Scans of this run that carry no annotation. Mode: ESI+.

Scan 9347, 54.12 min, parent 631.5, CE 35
strong (>30%): 615.6 534.6 535.5 536.6
medium (5-30%): 614.5 597.6 573.6 533.9 537.6 575.4 232.3 571.6 234.3 233.3

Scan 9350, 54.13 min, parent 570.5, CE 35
strong (>30%): 553.5
medium (5-30%): 535.5

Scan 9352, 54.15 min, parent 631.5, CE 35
strong (>30%): 615.6 534.6 535.6 614.5 536.5
medium (5-30%): 597.6 233.2 533.6 398.5 596.7 573.6 537.5 519.5 303.2

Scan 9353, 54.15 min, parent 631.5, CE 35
strong (>30%): 534.5 614.6 535.5 533.6
medium (5-30%): 613.8 596.6 536.6 235.2 233.2 385.4 331.4 232.2 532.9 386.5

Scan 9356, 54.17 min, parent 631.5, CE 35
strong (>30%): 615.6 534.6 535.5 536.5 614.7
medium (5-30%): 597.7 573.3 233.3 537.5 547.4 399.3 208.3 386.5 234.3

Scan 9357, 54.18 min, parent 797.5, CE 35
strong (>30%): 519.4

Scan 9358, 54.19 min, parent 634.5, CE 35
strong (>30%): 616.6 536.5 535.5 615.9 537.5
medium (5-30%): 598.7 538.6 233.2 234.4 549.6 548.5 520.8 534.4 574.5

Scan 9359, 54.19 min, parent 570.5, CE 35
strong (>30%): 553.5
medium (5-30%): 535.6

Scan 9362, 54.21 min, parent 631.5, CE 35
strong (>30%): 615.6 535.5 534.5 614.6 536.5
medium (5-30%): 533.7 537.6 573.5 597.6 234.4 232.2 233.3 385.3 222.3

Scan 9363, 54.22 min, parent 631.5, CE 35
strong (>30%): 614.6 534.5 533.5 535.5 613.7
medium (5-30%): 596.7 536.7 464.5 234.2 233.4 436.2 220.3 532.7 547.6

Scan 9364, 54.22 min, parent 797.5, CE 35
strong (>30%): 519.4

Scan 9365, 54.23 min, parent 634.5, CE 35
strong (>30%): 616.6 536.5 535.5 537.5 615.8
medium (5-30%): 233.3 574.6 232.2 400.5 598.7 549.4 299.4 234.3 414.5

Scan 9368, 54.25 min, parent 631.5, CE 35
strong (>30%): 615.6 535.5 534.5 536.4
medium (5-30%): 614.6 597.5 233.3 548.5 533.7 537.6 573.6 232.3 234.3 384.4

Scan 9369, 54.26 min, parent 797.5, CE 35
strong (>30%): 519.4

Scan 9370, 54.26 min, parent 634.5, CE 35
strong (>30%): 616.6 536.5 535.5 615.7
medium (5-30%): 537.6 598.6 234.4 233.3 617.5 534.6 550.5 400.5 385.3 397.5

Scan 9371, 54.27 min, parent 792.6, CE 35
strong (>30%): 774.7 613.7 624.9 729.4 625.7 747.6
medium (5-30%): 720.9 756.5 699.9 707.6 626.8 627.8 757.5 595.4

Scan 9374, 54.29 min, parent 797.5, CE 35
strong (>30%): 519.4

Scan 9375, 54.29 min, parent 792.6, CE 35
strong (>30%): 613.5 774.8 625.9 623.9 624.7 626.5 773.6 756.9
medium (5-30%): 595.4 326.4 738.7 659.9 543.6 747.6

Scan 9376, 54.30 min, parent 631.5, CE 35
strong (>30%): 615.6 535.5 534.5 536.6 614.9
medium (5-30%): 573.5 597.7 548.4 537.6 232.4 547.5 549.6 464.4 233.2

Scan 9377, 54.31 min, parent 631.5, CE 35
strong (>30%): 614.6 534.5 535.6 533.4
medium (5-30%): 596.7 613.7 547.4 536.6 615.5 571.6 233.3 232.3 516.3 546.4

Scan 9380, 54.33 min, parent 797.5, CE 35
strong (>30%): 519.3

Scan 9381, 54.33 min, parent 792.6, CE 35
strong (>30%): 613.5 774.8 625.6 774.0
medium (5-30%): 626.5 624.7 747.7 646.5 757.1 621.6 756.5 738.9 746.3 622.5

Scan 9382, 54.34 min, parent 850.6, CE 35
strong (>30%): 542.5 543.6 558.5 559.5 541.5 557.5 544.5 560.5
medium (5-30%): 540.6 556.5 561.4 545.5 777.6 555.6

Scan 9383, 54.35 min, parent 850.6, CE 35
strong (>30%): 558.5 542.5 541.5 557.5 543.5 559.5 540.5 556.5
medium (5-30%): 544.5 560.5 555.5 539.5 777.6 545.6

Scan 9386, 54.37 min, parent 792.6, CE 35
strong (>30%): 774.5 613.4 624.7 625.5 729.4 747.7
medium (5-30%): 711.3 735.2 626.5 546.7 732.6 641.6 731.3 588.5

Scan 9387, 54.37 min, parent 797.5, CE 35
strong (>30%): 519.4

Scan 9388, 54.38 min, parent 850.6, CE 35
strong (>30%): 558.5 559.5 542.5 557.5 543.5 541.5 544.5 560.5
medium (5-30%): 556.4 540.5 561.4 545.4 777.7 778.7

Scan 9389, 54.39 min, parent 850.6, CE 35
strong (>30%): 557.5 541.5 558.4 542.5 556.5 540.5 555.6 543.5 559.5
medium (5-30%): 539.7 544.5 554.5 560.6 538.6

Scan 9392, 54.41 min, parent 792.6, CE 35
strong (>30%): 613.5 774.6 624.5 625.6 626.6 628.9 732.6 591.6 773.7 711.3 747.3
medium (5-30%): 729.3 707.6 728.5

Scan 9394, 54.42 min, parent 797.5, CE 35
strong (>30%): 519.4

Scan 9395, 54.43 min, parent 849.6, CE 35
strong (>30%): 557.5 558.5 556.5 542.5 541.5 559.5 543.5 540.5 544.5
medium (5-30%): 555.4 560.5 539.5 776.5 545.6

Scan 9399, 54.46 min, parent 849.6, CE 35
strong (>30%): 557.5 558.4 542.4 543.5 556.5 559.5 541.5 544.5
medium (5-30%): 540.6 555.5 560.5 539.7 545.5 561.5

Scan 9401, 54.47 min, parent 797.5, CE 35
strong (>30%): 519.4

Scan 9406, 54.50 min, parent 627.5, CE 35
strong (>30%): 315.3 371.3
medium (5-30%): 609.4
weak (<5%): 374.4

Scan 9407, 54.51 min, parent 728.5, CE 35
strong (>30%): 710.5 711.3 709.5 599.6
medium (5-30%): 669.6 643.4 683.3 629.3 598.9 692.9 434.7 665.0 455.8 651.3

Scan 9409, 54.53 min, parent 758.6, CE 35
strong (>30%): 741.5 740.8 739.5 599.4 281.1 475.4 476.4 697.6 738.5 698.5 733.8 721.5 519.2 672.4

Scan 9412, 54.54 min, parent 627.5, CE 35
strong (>30%): 315.3 371.3
medium (5-30%): 609.2

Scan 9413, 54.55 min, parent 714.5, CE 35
strong (>30%): 697.4 599.6 696.7 695.6
medium (5-30%): 651.4 441.7 669.7 628.1 668.4 403.4 598.8 655.7 698.3 615.7

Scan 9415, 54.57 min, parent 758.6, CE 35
strong (>30%): 741.6 739.6 740.8 699.7 571.5 599.6 697.7 281.1 476.3
medium (5-30%): 669.5 713.6 738.5 711.5 671.7

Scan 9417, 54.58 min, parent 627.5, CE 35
strong (>30%): 315.3 371.3
medium (5-30%): 609.5

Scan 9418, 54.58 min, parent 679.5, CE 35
strong (>30%): 661.4 623.4
medium (5-30%): 559.4 660.8 633.4 605.5 549.1 621.7 491.5 643.6 662.1 593.3 567.6 507.2

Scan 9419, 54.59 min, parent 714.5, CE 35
strong (>30%): 697.4 696.7 599.6 695.6
medium (5-30%): 363.3 651.6 654.3 389.2 598.8 513.5 407.5 655.8 625.5 584.5

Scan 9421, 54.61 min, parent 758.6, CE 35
strong (>30%): 741.4 738.9 739.8 281.1 669.4 699.6
medium (5-30%): 697.6 740.6 599.7 519.2 475.5 722.6 701.7 476.5

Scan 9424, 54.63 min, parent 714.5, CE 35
strong (>30%): 697.3 599.5 696.7
medium (5-30%): 695.6 651.3 698.6 679.5 610.5 625.7 678.3 655.6 669.5 615.5 332.5

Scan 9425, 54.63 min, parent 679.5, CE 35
strong (>30%): 661.4 623.4
medium (5-30%): 567.2 619.5 605.4 634.2 489.4 423.4 622.8 505.6 618.6 621.4 531.5 435.6

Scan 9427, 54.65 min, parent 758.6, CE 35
strong (>30%): 740.8 739.6 741.8 599.6 281.1 699.7 475.3 697.6 476.4 698.8 738.5 519.1 502.7
medium (5-30%): 671.7

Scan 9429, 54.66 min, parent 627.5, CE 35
strong (>30%): 315.4 371.3
medium (5-30%): 609.7 349.3
weak (<5%): 374.3 373.6 595.8

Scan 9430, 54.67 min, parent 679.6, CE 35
strong (>30%): 661.6 623.3
medium (5-30%): 633.5 618.9 619.6 660.5 237.2 643.4 567.3 621.5 531.3 601.4 391.3 605.4

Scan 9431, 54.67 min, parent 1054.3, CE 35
strong (>30%): 355.1 429.0 356.2 341.1 502.8 504.0
medium (5-30%): 325.1 415.2 430.2 1037.8 326.4 969.5 756.4 342.2

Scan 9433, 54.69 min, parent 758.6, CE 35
strong (>30%): 740.9 741.9 599.5 739.5 476.4 475.4 281.2
medium (5-30%): 738.5 699.7 697.6 571.5 722.7 503.1 695.5

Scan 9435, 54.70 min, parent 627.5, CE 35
strong (>30%): 315.3 371.3
medium (5-30%): 595.6 609.3

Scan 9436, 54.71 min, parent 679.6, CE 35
strong (>30%): 661.4 623.3
medium (5-30%): 662.3 605.4 567.3 633.6 621.6 594.5 533.4 607.3 619.6 620.6 547.3 555.6

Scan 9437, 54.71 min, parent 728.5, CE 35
strong (>30%): 709.6 710.6 711.3 599.7
medium (5-30%): 599.0 669.7 682.8 683.6 691.7 705.4 540.3 668.3 409.1 700.2

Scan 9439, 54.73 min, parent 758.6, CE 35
strong (>30%): 741.6 740.7 739.6 599.5 281.2 699.6 475.4 476.5
medium (5-30%): 669.6 536.7 571.7 477.4 711.7 645.6

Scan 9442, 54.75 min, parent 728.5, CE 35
strong (>30%): 710.5 711.3 709.5 599.5
medium (5-30%): 598.4 669.5 683.4 548.4 682.2 668.6 640.1 660.8 484.4 647.5

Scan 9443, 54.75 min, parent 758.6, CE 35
strong (>30%): 741.7 740.8 699.7 713.5
medium (5-30%): 685.3 559.6 723.7 281.3 483.1 698.7 645.7 701.2 503.3 658.9

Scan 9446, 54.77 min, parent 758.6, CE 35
strong (>30%): 740.7 739.8 281.1 698.6 699.7 742.0 502.7 600.6 695.1 571.6 628.6 645.6 601.7 697.7

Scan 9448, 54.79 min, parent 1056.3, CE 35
strong (>30%): 355.1 431.1 503.1 429.0 357.2 341.1 356.1 327.2 504.3 1037.4
medium (5-30%): 970.9 578.9 1038.4 415.2

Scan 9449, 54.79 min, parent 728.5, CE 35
strong (>30%): 711.3 710.7 709.7 599.6
medium (5-30%): 558.2 646.7 667.6 548.4 397.6 695.8 566.7 473.2 565.3 598.3

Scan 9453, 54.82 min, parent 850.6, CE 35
strong (>30%): 543.5 542.5 541.5 544.5 556.5 557.5 555.5
medium (5-30%): 540.6 558.5 554.5 545.5 539.8 331.4
weak (<5%): 682.6

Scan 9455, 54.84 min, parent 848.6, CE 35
strong (>30%): 541.5 540.5 542.5 555.5 539.5 543.5 556.5
medium (5-30%): 554.5 557.5 553.5 544.6 538.6 371.0 558.5

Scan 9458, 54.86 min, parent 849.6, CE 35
strong (>30%): 542.4 541.5 543.5 540.5 555.5 556.5
medium (5-30%): 554.5 557.5 544.5 539.5 553.4 558.4 330.3
weak (<5%): 545.6

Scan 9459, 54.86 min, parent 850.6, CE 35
strong (>30%): 542.5 543.5 541.5 556.5 557.5 555.6 544.6
medium (5-30%): 540.5 558.5 554.6 545.5 539.7 559.5 331.5

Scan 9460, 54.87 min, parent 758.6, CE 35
strong (>30%): 740.4 739.5 673.6 741.3 697.8 502.7 281.3 699.8 600.6 571.5 627.7 669.6
medium (5-30%): 711.5 287.0

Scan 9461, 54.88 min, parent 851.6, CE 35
strong (>30%): 543.4 542.4 544.5 557.5 556.5 541.5
medium (5-30%): 558.4 555.5 545.5 559.6 540.5 851.8 554.4 331.4

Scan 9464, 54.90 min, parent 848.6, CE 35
strong (>30%): 542.5 543.5 541.5 556.6 555.6 557.5
medium (5-30%): 544.5 540.5 558.4 554.6 545.6
weak (<5%): 330.4 559.5

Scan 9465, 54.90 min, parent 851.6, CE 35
strong (>30%): 543.6 542.5 557.4 544.6 556.5 541.5 558.5
medium (5-30%): 555.7 545.6 559.5 540.5 851.8 683.6 554.8

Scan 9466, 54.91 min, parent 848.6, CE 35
strong (>30%): 542.5 541.5 556.5 555.5 543.5 540.5 557.5 554.5
medium (5-30%): 544.5 539.5 558.4 553.4
weak (<5%): 831.6 545.6

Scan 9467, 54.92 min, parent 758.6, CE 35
strong (>30%): 740.8 739.6 281.2 477.2 700.0 600.6 557.6 697.7 538.1 599.5 478.4 591.7 496.4
medium (5-30%): 711.6

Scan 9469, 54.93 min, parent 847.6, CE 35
strong (>30%): 542.5 541.5 555.6 543.5 556.5 540.5 557.5 554.6 544.6
medium (5-30%): 558.5 371.1 539.6 445.0 553.5

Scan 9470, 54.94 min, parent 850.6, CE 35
strong (>30%): 542.5 543.5 556.5 557.5 541.5 555.5 544.5
medium (5-30%): 540.5 558.5 554.5 545.6 559.5
weak (<5%): 331.3 539.5

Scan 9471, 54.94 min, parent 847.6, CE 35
strong (>30%): 541.5 542.5 540.5 555.5 554.5 556.5 543.5 539.5
medium (5-30%): 557.5 553.5 558.6 538.5 544.5 371.1

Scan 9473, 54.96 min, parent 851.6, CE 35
strong (>30%): 543.5 542.5 557.4 556.5 544.5 558.4 541.5
medium (5-30%): 555.5 545.5 559.5 851.8 540.6 554.6 331.5

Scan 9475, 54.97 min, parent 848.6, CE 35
strong (>30%): 542.5 543.5 556.5 557.6 541.5 544.5 555.5 540.5 558.5
medium (5-30%): 545.6 554.4 559.5 539.5 831.4

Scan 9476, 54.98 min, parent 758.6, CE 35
strong (>30%): 739.6 741.9 502.9 740.6 589.4 600.8 281.2 673.3 669.6 627.7 429.1 697.2 698.9
medium (5-30%): 501.4

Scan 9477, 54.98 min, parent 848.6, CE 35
strong (>30%): 542.5 541.5 543.5 556.5 540.4 555.4 557.5 554.5
medium (5-30%): 544.5 558.6 539.5 553.6 545.5
weak (<5%): 559.5

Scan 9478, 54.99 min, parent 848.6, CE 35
strong (>30%): 541.4 540.5 542.5 555.5 554.5 556.5 543.5 539.5
medium (5-30%): 553.4 557.5 544.6 538.4 558.5 355.2

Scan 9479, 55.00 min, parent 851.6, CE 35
strong (>30%): 543.5 542.5 557.5 544.5 556.5 541.6 558.4
medium (5-30%): 555.4 545.5 851.8 559.5 540.6
weak (<5%): 554.5

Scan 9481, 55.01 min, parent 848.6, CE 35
strong (>30%): 543.5 542.5 541.5 556.5 557.4 555.5 544.5 540.6 558.5
medium (5-30%): 554.5 545.6 371.0 539.6 553.5

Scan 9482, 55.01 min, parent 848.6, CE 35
strong (>30%): 541.5 542.5 556.5 543.5 555.5 540.5 557.5 554.5
medium (5-30%): 544.5 558.5 539.4 553.6 545.6 331.5

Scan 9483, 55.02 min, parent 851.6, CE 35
strong (>30%): 543.5 542.5 557.4 544.6 556.5 541.5 558.5
medium (5-30%): 555.5 545.5 851.7 559.5 540.7 554.8
weak (<5%): 331.4

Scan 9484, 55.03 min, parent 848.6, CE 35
strong (>30%): 541.5 540.5 542.5 555.5 556.4 554.5 543.5 539.5
medium (5-30%): 557.5 553.5 544.5 538.7 558.4 552.5

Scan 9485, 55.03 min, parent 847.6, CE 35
strong (>30%): 541.5 540.5 539.5 542.6 555.4 554.5 556.4 553.5 538.3
medium (5-30%): 543.6 557.5 552.5 544.5 829.0

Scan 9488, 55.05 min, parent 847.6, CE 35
strong (>30%): 542.5 541.5 556.5 543.5 555.5 540.5 557.5 554.6
medium (5-30%): 539.5 544.5 553.7 558.5
weak (<5%): 330.3 329.3

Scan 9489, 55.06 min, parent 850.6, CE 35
strong (>30%): 542.5 543.5 541.5 556.5 557.5 555.5 544.5
medium (5-30%): 558.4 540.5 554.5 559.5 545.5 330.3
weak (<5%): 331.4

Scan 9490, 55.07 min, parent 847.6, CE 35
strong (>30%): 541.5 540.4 542.5 555.4 556.4 554.5 539.5 543.5
medium (5-30%): 557.5 553.6 544.5 538.5 558.6
weak (<5%): 552.6

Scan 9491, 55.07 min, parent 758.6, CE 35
strong (>30%): 739.9 740.7 699.7 600.6 695.4 697.7 502.9 683.6 669.6 712.5
medium (5-30%): 281.3 477.4 711.6 501.9

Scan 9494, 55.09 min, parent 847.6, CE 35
strong (>30%): 542.5 541.5 555.5 556.5 543.5 540.5 557.5 554.5
medium (5-30%): 544.5 558.5 553.6 539.4
weak (<5%): 559.5 331.4

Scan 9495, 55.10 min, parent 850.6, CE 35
strong (>30%): 542.5 556.4 543.5 557.5 541.5 555.4 544.5 558.5
medium (5-30%): 540.4 554.3 545.5 559.5
weak (<5%): 331.3 539.5

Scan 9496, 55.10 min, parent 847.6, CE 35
strong (>30%): 541.5 555.5 542.5 540.5 554.5 556.5 539.5 543.5 557.5 553.5
medium (5-30%): 544.6 538.4 558.5 552.4

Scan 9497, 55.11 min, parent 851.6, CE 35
strong (>30%): 543.5 557.5 542.6 556.5 544.5 558.5 541.6
medium (5-30%): 555.5 851.7 545.5 559.5 540.6 554.3 331.4

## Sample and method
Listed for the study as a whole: Medicago truncatula, blank sample
Instrument: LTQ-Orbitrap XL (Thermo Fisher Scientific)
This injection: organism: Medicago truncatula; tissue: shoot; cultivar: Jemalong A17; treatment: 13C-labeled
Study: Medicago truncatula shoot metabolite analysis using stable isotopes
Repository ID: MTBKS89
